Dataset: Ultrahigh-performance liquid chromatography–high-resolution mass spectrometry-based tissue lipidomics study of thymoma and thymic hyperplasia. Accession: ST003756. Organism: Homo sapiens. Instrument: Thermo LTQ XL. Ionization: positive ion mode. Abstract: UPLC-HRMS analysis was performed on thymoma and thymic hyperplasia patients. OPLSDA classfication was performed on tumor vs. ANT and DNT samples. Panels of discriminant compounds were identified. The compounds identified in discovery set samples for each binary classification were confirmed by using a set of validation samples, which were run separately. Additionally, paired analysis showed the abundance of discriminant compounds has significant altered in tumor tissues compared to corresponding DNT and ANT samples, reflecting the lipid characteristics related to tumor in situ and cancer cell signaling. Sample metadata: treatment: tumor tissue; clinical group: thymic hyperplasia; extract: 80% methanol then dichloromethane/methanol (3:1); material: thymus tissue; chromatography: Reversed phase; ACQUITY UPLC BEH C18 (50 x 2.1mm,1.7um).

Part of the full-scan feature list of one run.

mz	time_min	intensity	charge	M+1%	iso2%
732.591	10.57	2.3e4	1	50	-
824.652	10.63	3.1e4	1	50	-
199.948	10.63	1.9e4	-	-	-
788.574	10.65	2.0e4	-	-	-
751.552	10.65	1.5e4	-	-	-
760.565	10.66	1.4e4	-	-	-
755.580	10.68	9.0e4	1	18	-
198.081	10.68	3.1e4	-	-	-
548.539	10.68	1.7e4	1	49	-
588.531	10.68	1.7e4	-	-	-
791.580	10.69	2.1e4	-	-	-
768.573	10.69	1.9e4	-	-	-
762.495	10.69	1.5e4	-	-	-
762.577	10.71	9.9e4	1	49	12
762.636	10.71	9.4e4	1	50	-
762.541	10.71	3.1e4	1	53	-
762.687	10.71	2.1e4	1	44	-
786.574	10.71	2.1e4	-	-	-
752.539	10.71	2.0e4	-	-	-
384.338	10.71	1.5e4	-	-	-
826.630	10.72	3.6e4	1	47	-
838.653	10.72	2.1e4	-	-	-
800.554	10.72	2.1e4	-	-	-
804.572	10.72	1.7e4	-	-	-
789.581	10.74	4.1e4	-	-	-
190.653	10.74	2.0e4	-	-	-
763.554	10.74	1.5e4	-	-	-
429.513	10.74	1.5e4	-	-	-
199.952	10.75	2.8e4	-	-	-
767.578	10.75	2.1e4	-	-	-
796.637	10.77	2.1e4	-	-	-
759.617	10.78	2.1e4	-	-	-
798.605	10.78	1.4e4	-	-	-
762.697	10.80	1.9e4	-	-	-
788.558	10.81	6.9e4	1	47	-
789.593	10.81	6.3e4	-	-	-
789.655	10.81	6.2e4	-	-	-
788.668	10.81	5.8e4	-	-	-
789.526	10.81	1.8e4	-	-	-
842.590	10.81	1.5e4	-	-	-
788.544	10.83	7.0e4	1	46	-
788.685	10.83	6.4e4	1	52	15
199.948	10.83	2.4e4	-	-	-
788.567	10.84	8.4e4	1	45	-
198.077	10.84	3.0e4	-	-	-
788.762	10.86	3.1e4	1	51	-
788.464	10.86	2.6e4	3	74	-
826.570	10.87	5.0e4	-	-	-
198.082	10.87	4.3e4	-	-	-
766.575	10.87	4.1e4	-	-	-
199.950	10.87	3.2e4	-	-	-
788.497	10.87	2.9e4	1	56	-
788.480	10.87	2.6e4	3	74	-
788.439	10.87	2.1e4	3	133	-
799.797	10.87	1.9e4	-	-	-
413.785	10.87	1.6e4	-	-	-
798.590	10.89	6.9e4	1	26	-
788.677	10.89	6.8e4	-	-	-
788.488	10.89	3.1e4	1	52	-
788.472	10.89	2.9e4	1	54	-
813.695	10.89	2.4e4	-	-	-
789.727	10.89	2.3e4	-	-	-
788.860	10.89	1.9e4	-	-	-
789.755	10.89	1.7e4	-	-	-
822.598	10.89	1.5e4	1	56	-
789.778	10.89	1.5e4	-	-	-
788.421	10.90	2.2e4	3	123	-
789.742	10.90	1.7e4	-	-	-
197.157	10.92	4.1e4	2	15	-
197.408	10.92	2.0e4	-	-	-
788.363	10.92	1.6e4	2	101	-
788.301	10.92	1.5e4	2	126	-
788.330	10.92	1.5e4	2	86	-
789.648	10.93	1.4e5	1	23	26
789.564	10.93	3.8e4	-	-	-
827.574	10.93	2.8e4	-	-	-
429.515	10.93	1.6e4	-	-	-
799.608	10.93	1.6e4	2	99	-
755.565	10.93	1.5e4	-	-	-
789.710	10.95	2.6e4	-	-	-
788.378	10.95	1.8e4	-	-	-
788.851	10.95	1.6e4	-	-	-
788.693	10.96	8.0e4	1	53	15
788.707	10.96	4.7e4	1	51	-
788.522	10.96	3.6e4	-	-	-
593.569	10.96	3.6e4	1	26	-
788.321	10.96	1.6e4	2	93	-
788.668	10.98	8.3e4	1	44	15
789.669	10.98	4.2e4	1	29	-
788.717	10.98	4.2e4	1	57	-
788.514	10.98	3.9e4	-	-	-
811.722	10.98	1.9e4	-	-	-
788.783	10.98	1.7e4	-	-	-
752.582	10.98	1.4e4	-	-	-
788.531	10.99	5.3e4	1	66	-
788.751	10.99	3.1e4	-	-	-
833.648	10.99	2.6e4	-	-	-
1171.955	10.99	1.8e4	1	70	-
429.501	10.99	1.5e4	-	-	-
592.566	11.00	9.3e4	-	-	-
788.725	11.00	4.0e4	-	-	-
789.694	11.00	3.2e4	-	-	-
199.954	11.00	2.0e4	-	-	-
788.940	11.02	1.4e4	-	-	-
618.582	11.03	7.5e4	-	-	-
734.605	11.03	5.4e4	1	45	15
198.082	11.03	3.7e4	-	-	-
788.659	11.05	9.9e4	-	-	-
799.639	11.05	3.5e4	1	30	-
198.084	11.05	2.9e4	-	-	-
788.693	11.06	5.3e4	-	-	-
638.562	11.08	1.5e4	-	-	-
798.636	11.10	7.2e4	-	-	-
619.584	11.10	2.7e4	-	-	-
788.436	11.10	1.5e4	-	-	-
788.454	11.10	1.4e4	-	-	-
813.694	11.14	2.3e4	-	-	-
891.665	11.16	3.4e4	-	-	-
663.575	11.16	1.7e4	-	-	-
786.584	11.16	1.6e4	-	-	-
644.561	11.16	1.6e4	-	-	-
789.564	11.17	1.9e4	-	-	-
890.662	11.20	7.0e4	-	-	-
199.953	11.20	2.1e4	-	-	-
662.571	11.22	4.1e4	-	-	-
198.077	11.22	2.7e4	-	-	-
792.565	11.25	5.8e4	1	18	-
788.666	11.25	2.8e4	-	-	-
837.682	11.29	1.9e4	-	-	-
841.650	11.32	1.1e5	1	24	6
788.550	11.32	4.6e4	-	-	-
788.592	11.34	9.1e4	-	-	-
566.550	11.34	7.1e4	-	-	-
814.670	11.34	3.8e4	1	39	43
814.605	11.34	3.4e4	-	-	-
384.339	11.34	1.9e4	1	33	-
824.651	11.35	4.5e4	1	44	-
762.577	11.35	2.6e4	1	44	-
788.539	11.37	2.5e4	-	-	-
823.638	11.38	1.9e4	-	-	-
762.565	11.38	1.6e4	1	43	-
199.951	11.38	1.6e4	-	-	-
788.522	11.38	1.6e4	-	-	-
198.078	11.40	2.3e4	-	-	-
762.634	11.46	1.7e4	-	-	-
812.600	11.48	2.0e4	-	-	-
720.554	11.52	1.4e4	1	62	-
788.684	11.54	2.3e4	-	-	-
766.575	11.57	2.4e4	-	-	-
198.083	11.59	2.1e4	-	-	-
788.583	11.62	6.4e4	-	-	-
788.659	11.62	5.6e4	-	-	-
789.647	11.62	3.3e4	-	-	-
811.696	11.62	1.6e4	-	-	-
717.562	11.62	1.4e4	-	-	-
132.102	11.68	1.3e5	-	-	-
716.559	11.68	3.2e4	-	-	-
822.599	11.68	3.0e4	1	63	17
598.576	11.68	2.0e4	-	-	-
772.587	11.69	1.5e5	1	40	-
788.684	11.69	2.1e4	-	-	-
776.617	11.71	5.3e4	1	47	-
198.080	11.71	2.1e4	-	-	-
756.634	11.72	2.7e4	1	45	-
746.618	11.74	2.1e4	-	-	-
789.592	11.74	1.5e4	-	-	-
749.579	11.76	3.4e4	-	-	-
746.539	11.76	2.3e4	1	43	-
198.084	11.76	1.9e4	-	-	-
384.336	11.77	2.0e4	-	-	-
605.524	11.77	1.7e4	-	-	-
686.571	11.79	3.4e4	1	47	-
663.574	11.79	1.8e4	-	-	-
662.572	11.85	5.0e4	-	-	-
198.085	11.86	1.6e4	-	-	-
808.666	11.90	6.9e4	1	44	13
384.336	11.91	2.1e4	-	-	-
768.690	11.96	1.5e4	-	-	-
824.652	11.97	7.1e4	1	48	-
789.662	11.99	1.6e4	-	-	-
688.587	12.02	2.1e4	1	35	-
198.087	12.04	1.5e4	-	-	-
844.605	12.05	6.7e4	1	47	-
761.653	12.05	3.2e4	1	46	-
900.682	12.05	1.5e4	1	50	-
801.674	12.09	1.4e4	-	-	-
118.086	12.10	1.2e5	1	4	-
866.662	12.13	5.6e4	1	44	15
788.551	12.13	1.5e4	-	-	-
848.651	12.15	1.9e4	-	-	-
798.601	12.15	1.5e4	1	51	-
646.577	12.25	5.2e4	1	37	8
831.694	12.25	2.6e4	1	48	13
620.560	12.25	1.7e4	1	36	-
818.590	12.26	7.5e4	1	41	-
384.336	12.28	2.1e4	-	-	-
772.622	12.34	7.8e4	1	39	-
773.653	12.34	4.8e4	1	39	-
678.566	12.39	2.1e4	1	41	-
118.086	12.41	1.1e5	-	-	-
632.597	12.46	2.0e4	-	-	-
802.632	12.50	8.0e4	1	35	10
184.074	12.50	7.8e4	-	-	-
422.303	12.55	8.7e4	-	-	-
874.667	12.57	1.7e4	-	-	-
591.495	12.67	1.5e4	1	29	-
586.540	12.68	4.4e4	1	33	-
850.668	12.71	9.4e4	1	50	-
750.628	12.71	3.0e4	1	23	-
384.337	12.76	2.3e4	-	-	-
683.501	12.80	9.1e4	-	-	-
384.356	12.81	2.4e4	1	28	-
429.416	12.81	1.5e4	-	-	-
667.527	12.84	1.2e5	1	31	-
689.590	12.84	2.1e4	-	-	-
684.504	12.88	2.8e4	1	18	-
774.638	12.89	1.2e5	1	40	-
782.606	12.89	5.3e4	1	47	13
304.300	12.89	2.7e4	-	-	-
618.514	12.89	2.2e4	1	21	-
198.080	12.89	1.4e4	-	-	-
132.102	12.91	1.3e5	-	-	-
640.587	12.91	5.5e4	1	37	-
688.587	12.91	5.5e4	-	-	-
825.655	12.91	4.2e4	1	25	-
633.485	12.91	4.0e4	1	31	-
142.026	12.91	3.9e4	-	-	-
801.655	12.92	1.8e4	-	-	-
617.511	12.94	6.9e4	-	-	-
122.096	12.96	2.1e4	-	-	-
824.652	12.97	9.1e4	-	-	-
800.652	12.97	3.2e4	-	-	-
384.337	13.02	1.9e4	-	-	-
137.046	13.07	2.9e4	-	-	-
806.605	13.12	3.3e4	1	56	14
659.500	13.12	2.7e4	-	-	-
552.571	13.12	2.1e4	-	-	-
186.044	13.19	9.9e4	-	-	-
781.594	13.25	8.9e4	1	13	-
167.013	13.35	8.7e4	-	-	-
826.667	13.35	1.7e4	1	49	-
113.107	13.37	2.5e4	-	-	-
125.107	13.38	2.2e4	-	-	-
623.644	13.38	1.8e4	1	40	-
832.619	13.40	1.6e4	-	-	-
186.044	13.42	1.0e5	1	4	-
130.159	13.42	2.0e4	-	-	-
103.123	13.43	3.0e4	-	-	-
125.986	13.45	3.2e4	-	-	-
104.107	13.47	2.3e4	-	-	-
664.588	13.50	1.6e4	1	44	-
238.144	13.53	3.7e4	-	-	-
666.603	13.55	5.6e4	1	32	-
436.341	13.57	2.1e4	-	-	-
457.436	13.60	2.2e4	-	-	-
643.526	13.62	2.6e4	1	50	-
659.500	13.63	2.3e4	1	38	-
630.618	13.65	3.9e4	1	47	11
384.336	13.67	1.9e4	-	-	-
852.682	13.75	3.1e4	-	-	-
198.072	13.75	1.7e4	-	-	-
813.629	13.76	3.2e4	-	-	-
813.757	13.76	3.1e4	1	51	-
782.606	13.76	2.0e4	-	-	-
813.773	13.76	1.7e4	-	-	-
813.594	13.76	1.5e4	1	49	-
813.783	13.76	1.4e4	-	-	-
814.647	13.78	3.7e4	1	31	-
426.319	13.78	2.3e4	2	56	-
132.102	13.81	1.2e5	1	3	-
835.665	13.81	8.2e4	1	47	13
814.728	13.81	3.9e4	1	24	-
883.646	13.81	2.8e4	1	43	-
203.424	13.81	1.7e4	-	-	-
814.717	13.82	5.9e4	1	19	-
814.567	13.82	2.3e4	-	-	-
972.733	13.82	2.0e4	1	51	-
816.667	13.82	1.9e4	-	-	-
813.603	13.84	1.6e4	-	-	-
813.585	13.84	1.4e4	-	-	-
813.637	13.86	2.7e4	-	-	-
813.718	13.87	7.7e4	-	-	-
813.651	13.89	6.2e4	1	65	18
384.357	13.89	3.1e4	-	-	-
813.612	13.89	2.5e4	-	-	-
384.336	13.90	2.9e4	-	-	-
787.637	13.90	1.9e4	-	-	-
756.590	13.92	3.0e4	1	37	-
198.077	13.92	1.9e4	-	-	-
576.569	13.92	1.6e4	-	-	-
892.678	13.93	9.1e4	1	65	-
813.661	13.93	4.7e4	-	-	-
843.665	13.93	4.5e4	-	-	-
198.080	13.96	2.0e4	-	-	-
842.662	13.98	9.8e4	-	-	-
787.709	13.98	2.0e4	-	-	-
788.643	13.98	1.5e4	-	-	-
628.602	14.00	6.2e4	1	58	-
1029.952	14.00	4.8e4	1	70	28
1051.933	14.00	3.3e4	1	66	30
844.667	14.00	1.5e4	-	-	-
668.595	14.01	1.3e5	1	33	8
684.568	14.01	3.5e4	1	50	-
628.551	14.01	2.8e4	1	46	-
839.700	14.03	1.5e5	1	44	11
867.665	14.04	1.8e4	-	-	-
338.329	14.04	1.8e4	-	-	-
602.585	14.04	1.7e4	1	60	-
665.654	14.06	2.4e4	1	44	-
654.566	14.07	1.2e5	1	33	6
813.729	14.07	2.3e4	-	-	-
682.597	14.07	1.9e4	1	52	-
384.365	14.07	1.7e4	-	-	-
866.662	14.09	3.6e4	-	-	-
384.336	14.09	3.1e4	1	31	-
918.692	14.09	2.3e4	1	83	34
642.579	14.09	2.3e4	1	45	-
814.717	14.09	2.1e4	-	-	-
669.542	14.09	1.8e4	1	39	-
685.517	14.09	1.5e4	1	43	-
692.618	14.12	1.6e4	1	43	-
767.687	14.13	4.7e4	1	47	16
199.950	14.13	1.4e4	-	-	-
868.678	14.17	8.7e4	1	46	13
814.650	14.18	2.8e4	-	-	-
672.628	14.18	2.2e4	-	-	-
800.617	14.24	7.9e4	1	48	15
813.624	14.24	1.6e4	-	-	-
338.335	14.24	1.6e4	-	-	-
708.614	14.26	9.4e4	1	33	8
832.662	14.26	2.8e4	1	50	12
830.662	14.26	1.6e4	1	50	-
701.510	14.26	1.6e4	1	39	-
818.589	14.28	3.2e4	-	-	-
685.536	14.28	2.2e4	1	40	-
816.574	14.28	1.5e4	-	-	-
774.602	14.29	1.1e5	1	35	7
902.698	14.29	2.6e4	1	56	-
384.336	14.31	2.8e4	-	-	-
824.614	14.31	2.5e4	1	48	-
788.544	14.31	2.2e4	-	-	-
734.629	14.31	1.9e4	-	-	-
784.667	14.32	1.2e5	1	39	8
706.598	14.32	9.7e4	1	42	-
189.102	14.32	5.6e4	-	-	-
819.592	14.32	1.6e4	-	-	-
199.949	14.32	1.4e4	-	-	-
675.675	14.34	2.2e4	1	38	-
690.603	14.35	6.7e4	1	36	-
732.612	14.35	2.1e4	1	53	-
508.544	14.35	2.1e4	1	28	-
752.639	14.35	1.8e4	-	-	-
780.634	14.35	1.7e4	-	-	-
826.631	14.35	1.5e4	1	66	-
872.636	14.38	2.5e4	1	55	-
812.542	14.38	2.0e4	-	-	-
894.693	14.40	2.7e4	1	61	25
844.605	14.40	2.5e4	-	-	-
198.077	14.40	2.0e4	-	-	-
789.684	14.42	6.7e4	1	48	12
876.683	14.42	5.3e4	1	70	-
648.629	14.42	4.1e4	1	40	-
846.622	14.45	1.4e5	1	36	-
827.699	14.45	5.8e4	1	51	-
198.074	14.46	1.7e4	-	-	-
674.607	14.46	1.5e4	1	38	-
608.597	14.49	2.6e4	1	36	-
850.666	14.49	1.6e4	-	-	-
904.758	14.51	2.9e4	1	74	-
792.670	14.51	2.0e4	-	-	-
598.576	14.53	2.4e4	1	35	-
803.671	14.53	2.1e4	-	-	-
205.075	14.54	1.9e4	-	-	-
782.569	14.54	1.4e4	-	-	-
766.655	14.56	2.6e4	1	46	-
642.603	14.56	1.6e4	1	47	-
614.572	14.57	1.5e5	1	26	5
828.684	14.57	6.2e4	1	45	15
619.527	14.57	4.9e4	1	31	-
776.652	14.57	2.3e4	1	48	-
930.774	14.57	1.6e4	1	62	-
904.714	14.59	4.9e4	1	46	14
635.501	14.59	2.0e4	1	40	-
694.597	14.59	1.8e4	1	38	-
661.516	14.60	2.4e4	1	38	-
834.637	14.62	9.9e4	1	36	10
645.542	14.62	4.0e4	1	29	-
668.618	14.62	2.4e4	1	47	-
384.336	14.62	2.4e4	-	-	-
808.621	14.65	5.1e4	1	38	-
758.606	14.65	4.1e4	1	36	-
709.514	14.65	2.2e4	-	-	-
423.306	14.65	1.7e4	-	-	-
854.700	14.67	5.8e4	1	47	19
407.332	14.67	5.7e4	-	-	-
677.692	14.67	4.1e4	1	48	-
580.602	14.67	2.6e4	1	49	-
1015.973	14.67	1.8e4	1	89	-
666.603	14.68	3.4e4	1	42	13
798.681	14.68	1.9e4	1	60	-
